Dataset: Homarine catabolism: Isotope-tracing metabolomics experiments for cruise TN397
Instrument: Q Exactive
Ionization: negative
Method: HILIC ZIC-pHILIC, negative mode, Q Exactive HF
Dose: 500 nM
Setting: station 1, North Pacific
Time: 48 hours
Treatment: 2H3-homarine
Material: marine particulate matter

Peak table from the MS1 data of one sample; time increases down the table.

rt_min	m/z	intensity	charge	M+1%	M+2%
1.96	134.059	6.4e4	-	-	-
1.96	97.009	5.5e4	-	-	-
1.97	139.076	1.4e5	-	-	-
1.97	82.960	7.8e4	-	-	-
1.97	219.052	7.0e4	-	-	-
1.97	169.050	6.2e4	-	-	-
1.97	113.060	5.8e4	-	-	-
1.99	131.070	2.5e5	-	-	-
1.99	213.043	9.8e4	-	-	-
1.99	101.035	7.0e4	-	-	-
1.99	117.019	6.2e4	-	-	-
1.99	151.051	5.3e4	-	-	-
2.00	245.103	1.4e5	-	-	-
2.00	61.004	1.1e5	-	-	-
2.00	333.120	5.7e4	-	-	-
2.00	112.039	5.0e4	-	-	-
2.00	116.933	4.6e4	-	-	-
2.02	157.086	1.2e5	-	-	-
2.02	119.035	6.6e4	-	-	-
2.02	122.966	4.3e4	-	-	-
2.04	239.056	6.8e4	-	-	-
2.04	141.019	6.2e4	-	-	-
2.04	196.062	5.1e4	-	-	-
2.04	218.105	4.7e4	-	-	-
2.04	221.155	4.2e4	-	-	-
2.05	215.118	8.7e4	-	-	-
2.05	173.118	8.0e4	-	-	-
2.07	157.011	6.7e4	-	-	-
2.07	99.044	5.9e4	-	-	-
2.07	206.046	5.9e4	-	-	-
2.07	167.034	4.9e4	-	-	-
2.08	85.040	8.6e4	-	-	-
2.08	95.975	6.4e4	-	-	-
2.10	100.984	2.3e5	-	-	-
2.10	114.935	8.9e4	-	-	-
2.10	93.045	7.3e4	-	-	-
2.10	91.039	6.9e4	-	-	-
2.10	293.176	6.3e4	-	-	-
2.10	139.937	5.8e4	-	-	-
2.10	227.202	4.1e4	-	-	-
2.11	93.033	3.6e5	-	-	-
2.11	142.040	7.2e4	-	-	-
2.11	213.089	7.0e4	-	-	-
2.11	128.034	5.4e4	-	-	-
2.11	222.970	4.1e4	-	-	-
2.13	115.039	2.7e5	-	-	-
2.13	193.108	1.7e5	-	-	-
2.13	72.992	6.6e4	-	-	-
2.13	204.089	5.6e4	-	-	-
2.14	175.002	9.6e4	-	-	-
2.14	105.055	8.5e4	-	-	-
2.16	164.899	1.1e5	-	-	-
2.17	237.124	3.7e5	-	-	-
2.17	162.902	1.4e5	-	-	-
2.17	117.020	7.9e4	-	-	-
2.17	80.024	5.8e4	-	-	-
2.17	114.055	4.8e4	-	-	-
2.17	121.059	4.2e4	-	-	-
2.19	78.918	6.5e4	-	-	-
2.23	93.000	3.0e5	-	-	-
2.23	74.990	2.7e5	-	-	-
2.23	199.061	2.1e5	-	-	-
2.23	92.021	1.9e5	-	-	-
2.23	93.018	1.5e5	-	-	-
2.23	128.083	7.6e4	-	-	-
2.23	146.046	6.2e4	-	-	-
2.25	201.124	8.0e4	-	-	-
2.25	226.959	6.0e4	-	-	-
2.25	155.035	5.1e4	-	-	-
2.26	173.045	2.9e5	-	-	-
2.26	314.084	1.8e5	-	-	-
2.26	143.070	1.3e5	-	-	-
2.26	133.059	9.0e4	-	-	-
2.26	207.102	8.4e4	-	-	-
2.26	227.056	8.4e4	-	-	-
2.26	156.996	7.0e4	-	-	-
2.26	228.070	6.7e4	-	-	-
2.26	115.003	5.5e4	-	-	-
2.28	187.061	4.1e5	-	-	-
2.28	122.035	3.8e5	-	-	-
2.28	208.110	3.4e5	2	38	-
2.28	111.008	2.6e5	-	-	-
2.28	117.055	2.2e5	-	-	-
2.28	99.044	1.9e5	-	-	-
2.28	162.078	1.6e5	-	-	-
2.28	189.077	1.6e5	-	-	-
2.28	245.067	1.6e5	-	-	-
2.28	231.087	1.0e5	-	-	-
2.28	152.985	9.8e4	-	-	-
2.28	140.046	9.0e4	-	-	-
2.28	166.062	8.3e4	-	-	-
2.28	135.030	7.7e4	-	-	-
2.28	137.046	6.8e4	-	-	-
2.28	259.082	5.4e4	-	-	-
2.28	93.027	5.2e4	-	-	-
2.28	108.044	5.0e4	-	-	-
2.28	142.040	4.2e4	-	-	-
2.29	129.055	3.0e5	-	-	-
2.29	98.966	2.2e5	-	-	-
2.29	99.008	1.8e5	-	-	-
